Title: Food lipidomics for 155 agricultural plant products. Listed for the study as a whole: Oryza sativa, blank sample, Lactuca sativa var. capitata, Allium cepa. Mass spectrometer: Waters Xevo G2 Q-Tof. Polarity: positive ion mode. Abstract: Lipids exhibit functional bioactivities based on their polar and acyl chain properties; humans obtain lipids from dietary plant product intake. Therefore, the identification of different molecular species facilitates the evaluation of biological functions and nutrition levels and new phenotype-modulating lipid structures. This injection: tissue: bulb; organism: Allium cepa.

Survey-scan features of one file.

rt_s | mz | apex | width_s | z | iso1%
641 | 118.083 | 3.1e2 | 2 | - | -
641 | 338.339 | 4.8e2 | 5 | - | -
641 | 118.086 | 4.4e2 | 4 | - | -
642 | 1217.923 | 7.6e2 | 3 | - | -
642 | 1215.888 | 2.9e2 | 2 | - | -
642 | 183.149 | 2.9e2 | 3 | - | -
642 | 1217.978 | 4.3e2 | 4 | - | -
643 | 1216.946 | 8.7e2 | 4 | - | -
643 | 962.915 | 6.0e2 | 2 | - | -
643 | 690.487 | 2.8e2 | 2 | - | -
643 | 108.903 | 2.4e2 | 1 | - | -
643 | 190.958 | 9.2e2 | 6 | - | -
643 | 1219.950 | 3.4e2 | 2 | - | -
643 | 111.091 | 4.2e2 | 2 | - | -
643 | 130.051 | 2.7e2 | 4 | - | -
644 | 504.326 | 4.5e2 | 2 | - | -
644 | 169.132 | 4.2e2 | 2 | - | -
644 | 392.279 | 3.2e2 | 2 | - | -
644 | 716.529 | 2.7e2 | 3 | - | -
644 | 1216.925 | 8.2e2 | 1 | - | -
644 | 125.110 | 2.5e2 | 2 | - | -
645 | 964.921 | 4.4e2 | 1 | - | -
645 | 963.905 | 4.6e2 | 3 | - | -
645 | 962.919 | 6.9e2 | 2 | - | -
645 | 207.150 | 3.6e2 | 1 | - | -
645 | 1130.063 | 3.5e2 | 1 | - | -
645 | 392.294 | 4.4e2 | 2 | - | -
645 | 716.516 | 2.8e2 | 2 | - | -
646 | 171.128 | 3.1e2 | 2 | - | -
646 | 199.165 | 2.4e2 | 3 | - | -
646 | 1127.100 | 4.1e2 | 3 | - | -
646 | 167.031 | 2.7e2 | 2 | - | -
646 | 241.211 | 2.6e2 | 2 | - | -
646 | 150.025 | 3.6e2 | 3 | - | -
647 | 1216.957 | 3.9e2 | 2 | - | -
647 | 171.148 | 3.5e2 | 7 | - | -
647 | 978.874 | 2.4e2 | 2 | - | -
647 | 962.898 | 3.9e2 | 2 | - | -
647 | 169.132 | 4.5e2 | 3 | - | -
648 | 988.927 | 8.3e2 | 2 | - | -
648 | 190.959 | 8.0e2 | 2 | - | -
648 | 111.092 | 4.9e2 | 2 | - | -
648 | 167.035 | 4.5e2 | 3 | - | -
648 | 1030.976 | 2.4e2 | 1 | - | -
649 | 241.206 | 5.2e2 | 2 | - | -
649 | 392.282 | 6.0e2 | 3 | - | -
649 | 989.945 | 4.3e2 | 5 | - | -
649 | 427.373 | 3.2e2 | 3 | - | -
649 | 338.344 | 4.2e2 | 2 | - | -
650 | 694.449 | 3.1e2 | 1 | - | -
650 | 199.171 | 2.5e2 | 3 | - | -
650 | 688.478 | 5.5e2 | 2 | - | -
650 | 690.511 | 3.8e2 | 6 | - | -
650 | 188.956 | 6.8e2 | 4 | - | -
650 | 714.512 | 3.3e2 | 2 | - | -
651 | 427.378 | 3.3e2 | 3 | - | -
651 | 130.050 | 3.5e2 | 1 | - | -
651 | 190.959 | 8.0e2 | 15 | - | -
652 | 207.154 | 4.6e2 | 2 | - | -
653 | 129.103 | 6.2e2 | 2 | - | -
653 | 714.509 | 3.6e2 | 2 | - | -
653 | 158.151 | 2.5e2 | 2 | - | -
653 | 219.172 | 2.4e2 | 2 | - | -
653 | 188.958 | 8.9e2 | 13 | - | -
653 | 156.115 | 2.6e2 | 2 | - | -
653 | 693.441 | 3.3e2 | 2 | - | -
654 | 392.295 | 5.4e2 | 2 | - | -
654 | 188.963 | 8.4e2 | 2 | - | -
654 | 118.088 | 3.3e2 | 3 | - | -
654 | 190.961 | 7.3e2 | 4 | - | -
654 | 690.498 | 3.6e2 | 3 | - | -
655 | 760.591 | 2.6e2 | 2 | - | -
655 | 207.159 | 3.6e2 | 3 | - | -
655 | 694.746 | 2.4e2 | 2 | - | -
655 | 139.114 | 3.0e2 | 2 | - | -
655 | 241.704 | 3.2e2 | 2 | - | -
655 | 169.132 | 2.7e2 | 2 | - | -
656 | 129.101 | 4.3e2 | 3 | - | -
656 | 167.029 | 4.2e2 | 4 | - | -
656 | 1014.942 | 3.4e2 | 4 | - | -
656 | 875.901 | 3.4e2 | 2 | - | -
656 | 279.154 | 4.0e2 | 4 | - | -
657 | 167.037 | 6.0e2 | 1 | - | -
657 | 209.075 | 2.6e2 | 2 | - | -
657 | 712.488 | 3.0e2 | 3 | - | -
658 | 1014.944 | 3.1e2 | 3 | - | -
658 | 169.134 | 2.5e2 | 2 | - | -
659 | 413.268 | 2.4e2 | 4 | - | -
659 | 392.294 | 5.5e2 | 3 | - | -
659 | 130.051 | 2.5e2 | 3 | - | -
660 | 139.130 | 2.7e2 | 2 | - | -
660 | 156.114 | 2.4e2 | 2 | - | -
660 | 688.507 | 4.2e2 | 6 | - | -
660 | 171.146 | 3.9e2 | 2 | - | -
661 | 207.170 | 2.5e2 | 2 | - | -
661 | 392.291 | 4.3e2 | 4 | - | -
661 | 251.126 | 2.8e2 | 1 | - | -
661 | 784.576 | 5.0e2 | 1 | - | -
661 | 165.134 | 2.5e2 | 1 | - | -
661 | 714.515 | 2.3e2 | 3 | - | -
